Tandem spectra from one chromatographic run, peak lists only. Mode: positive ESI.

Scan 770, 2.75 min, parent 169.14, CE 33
141.09 105
150.07 315
151.06 999
151.97 163

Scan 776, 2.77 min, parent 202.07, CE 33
154.13 77
155.10 385
155.93 999
183.99 52
185.01 115

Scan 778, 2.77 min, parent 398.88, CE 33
153.92 128
200.07 999

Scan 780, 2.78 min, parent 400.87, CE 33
153.92 125
154.97 55
200.08 999
201.01 787
202.07 194

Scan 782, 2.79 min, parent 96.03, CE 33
94.80 759
95.97 999

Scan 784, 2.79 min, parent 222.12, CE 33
158.99 487
161.02 470
164.94 190
175.14 432
176.03 210
176.93 274
178.16 239
190.14 138
193.17 245
194.12 125
203.18 526
204.02 999
205.03 638
207.09 302

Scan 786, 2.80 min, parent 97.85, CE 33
54.94 12
68.91 22
97.94 999

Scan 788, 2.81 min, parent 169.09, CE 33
141.00 127
150.08 309
151.07 999
152.04 743

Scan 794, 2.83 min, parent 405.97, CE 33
175.20 58
226.93 35
244.15 114
374.29 999
375.27 100

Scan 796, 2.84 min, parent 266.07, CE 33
86.92 51
145.03 163
162.94 289
180.82 118
203.80 49
213.21 47
219.00 46
220.93 65
230.38 281
231.10 999
247.22 67
248.24 105
249.19 109
250.97 47

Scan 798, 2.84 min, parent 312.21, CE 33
162.92 52
294.95 999

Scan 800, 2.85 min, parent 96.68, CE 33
54.94 5
96.83 999

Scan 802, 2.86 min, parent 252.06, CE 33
235.03 999

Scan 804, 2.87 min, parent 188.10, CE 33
171.00 999

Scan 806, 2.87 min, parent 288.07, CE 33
160.95 76
180.19 60
217.18 88
235.04 157
252.20 134
252.99 725
270.77 999

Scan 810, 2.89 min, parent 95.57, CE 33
66.96 5
95.82 999

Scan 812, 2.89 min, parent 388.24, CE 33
327.38 81
371.38 999

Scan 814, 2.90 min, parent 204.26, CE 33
169.11 31
184.95 67
186.24 281
187.01 999

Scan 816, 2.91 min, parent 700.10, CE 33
205.06 48
235.03 999
271.23 77
291.18 101
311.19 31
323.18 154
341.17 899
358.72 132
519.99 98
520.63 83

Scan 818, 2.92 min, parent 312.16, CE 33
162.87 76
294.87 999

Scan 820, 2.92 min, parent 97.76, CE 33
54.92 16
68.94 27
97.97 999

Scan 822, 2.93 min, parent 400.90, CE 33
174.03 160
190.07 483
350.45 40
351.31 190
352.13 999
355.25 30
368.08 58
369.01 37
382.37 45
383.26 90

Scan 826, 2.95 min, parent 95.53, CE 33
94.90 824
95.90 999

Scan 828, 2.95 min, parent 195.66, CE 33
163.20 271
164.08 999
177.08 77
177.97 62
181.68 55

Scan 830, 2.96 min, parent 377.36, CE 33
243.08 999
244.16 135
359.27 170

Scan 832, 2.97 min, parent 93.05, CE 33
60.85 41
74.91 12
93.01 999

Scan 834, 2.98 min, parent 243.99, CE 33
198.06 999
226.92 97

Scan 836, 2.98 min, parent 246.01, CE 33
199.05 100
199.96 999
201.01 43
228.82 96

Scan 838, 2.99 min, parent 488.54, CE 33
197.97 148
243.99 999
244.98 149
246.06 54

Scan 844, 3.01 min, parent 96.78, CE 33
67.88 1
68.98 7
79.05 1
96.84 999

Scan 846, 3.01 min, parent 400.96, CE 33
174.04 196
190.12 384
235.14 70
343.21 52
351.53 343
352.18 999
382.52 66
383.31 83

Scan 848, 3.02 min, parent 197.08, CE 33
150.08 30
151.01 59
163.90 47
178.00 494
178.97 999

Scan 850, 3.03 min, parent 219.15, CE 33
142.18 121
159.14 69
163.04 88
173.15 84
177.15 78
183.10 382
186.08 264
187.10 92
191.15 69
200.39 447
201.05 999
201.94 297
203.11 373
204.02 78

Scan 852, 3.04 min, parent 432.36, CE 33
198.15 48
216.12 125
234.16 706
235.12 31
251.99 664
269.46 67
270.19 578
396.12 45
414.27 86
415.39 999

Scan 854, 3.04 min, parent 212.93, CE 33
72.91 45
153.14 42
166.16 67
167.12 100
169.10 55
171.18 42
177.17 221
179.98 131
180.97 414
184.03 58
185.08 66
194.21 333
195.15 999
196.17 134

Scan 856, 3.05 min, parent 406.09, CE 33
151.04 32
167.15 33
209.20 763
227.08 280
374.20 999
375.32 99
389.20 38

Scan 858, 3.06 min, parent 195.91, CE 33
150.04 59
163.16 216
163.92 999
177.07 223
177.94 816
181.71 61

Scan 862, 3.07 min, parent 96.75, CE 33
95.07 10
96.94 999

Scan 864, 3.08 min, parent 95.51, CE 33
95.00 877
95.93 999

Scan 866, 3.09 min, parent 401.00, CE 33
174.10 244
189.99 446
351.29 226
352.03 999
365.45 60
383.38 85

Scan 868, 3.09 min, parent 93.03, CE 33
91.96 386
93.05 999

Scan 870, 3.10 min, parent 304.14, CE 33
199.11 168
285.53 37
286.89 999

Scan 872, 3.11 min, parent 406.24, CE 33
374.21 999
375.25 175

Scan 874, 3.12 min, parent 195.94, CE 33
163.77 999
177.06 41
177.94 48
181.58 51

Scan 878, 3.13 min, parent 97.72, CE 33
55.00 9
68.98 14
97.96 999

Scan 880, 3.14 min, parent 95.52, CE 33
94.96 843
95.92 999

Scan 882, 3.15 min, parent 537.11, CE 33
281.05 70
298.83 30
343.25 352
357.25 116
375.10 455
503.03 57
504.11 47
505.22 40
519.18 999
520.19 47

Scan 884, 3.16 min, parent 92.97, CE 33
60.97 9
74.84 23
90.96 9
92.91 999

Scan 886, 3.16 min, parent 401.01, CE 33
174.12 139
190.01 275
239.14 43
269.15 113
351.91 999
382.26 39
383.27 47

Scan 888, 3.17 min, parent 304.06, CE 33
199.14 148
286.84 999

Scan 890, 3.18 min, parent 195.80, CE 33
163.22 261
163.89 999
177.02 58
178.08 51
181.63 55

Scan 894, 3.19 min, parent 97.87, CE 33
54.77 18
68.94 23
69.89 9
97.82 999

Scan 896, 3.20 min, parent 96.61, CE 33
95.83 945
96.85 999

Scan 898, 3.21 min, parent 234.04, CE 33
217.14 999

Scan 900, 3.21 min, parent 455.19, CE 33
239.03 999

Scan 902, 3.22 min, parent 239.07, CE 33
133.13 79
162.97 85
177.18 96
192.06 182
194.03 105
195.14 189
197.18 269
206.10 325
207.13 172
211.38 118
212.18 123
219.96 320
221.05 999
226.05 94

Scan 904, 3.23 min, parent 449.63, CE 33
283.34 593
287.21 480
301.12 340
345.24 391
359.12 319
368.52 418
402.31 472
417.37 385
418.31 842
430.34 801
431.23 999
432.10 690
432.83 663
439.23 315

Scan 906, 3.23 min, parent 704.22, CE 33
524.27 441
525.30 30
527.39 64
542.19 193
654.38 48
686.17 999

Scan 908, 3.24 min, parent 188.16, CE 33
170.06 999

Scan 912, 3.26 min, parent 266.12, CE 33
231.09 999

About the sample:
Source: Nicotiana tabacum
Strain: White Burley
Material: leaf
Method: LC-MS positive ion mode, Thermo LTQ
Data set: M-CMV infected Nicotiana tabacum
Repository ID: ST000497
